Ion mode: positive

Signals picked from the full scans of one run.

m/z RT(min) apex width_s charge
147.932 17.30 3.4e2 48 -
766.553 17.43 9.2e2 4 1
587.471 17.43 7.9e2 4 1
613.486 17.49 2.1e3 4 1
335.261 17.49 3.5e2 5 1
792.569 17.50 1.3e3 4 1
335.258 17.51 3.9e2 4 1
102.127 17.59 4.1e2 6 1
677.377 17.62 3.2e2 4 1
429.373 17.70 3.9e2 6 1
959.573 17.80 4.6e3 2 1
754.546 17.80 1.5e3 2 1
770.523 17.80 5.2e2 3 1
909.502 17.80 2.5e2 2 -
140.992 17.81 7.0e2 3 -
732.563 17.81 6.6e2 2 1
977.556 17.81 4.8e2 2 -
659.365 17.81 3.8e2 3 -
613.486 17.81 3.3e2 5 1
834.491 17.81 2.7e2 2 -
143.954 17.82 1.3e3 2 -
100.507 17.82 1.1e3 6 -
291.888 17.82 8.0e2 2 -
250.862 17.82 7.9e2 2 -
145.955 17.82 7.5e2 3 -
293.885 17.82 6.7e2 2 -
252.858 17.82 6.4e2 2 -
111.019 17.82 6.2e2 4 -
101.966 17.82 6.0e2 3 1
497.251 17.82 5.9e2 3 2
186.982 17.82 5.8e2 3 1
142.992 17.82 3.8e2 3 -
112.018 17.82 3.1e2 3 -
141.987 17.82 2.9e2 3 -
114.960 17.82 2.9e2 4 -
295.883 17.82 2.8e2 2 -
133.977 17.82 2.8e2 4 -
184.984 17.83 9.7e2 4 -
115.962 17.83 8.4e2 7 -
139.988 17.83 6.1e2 4 -
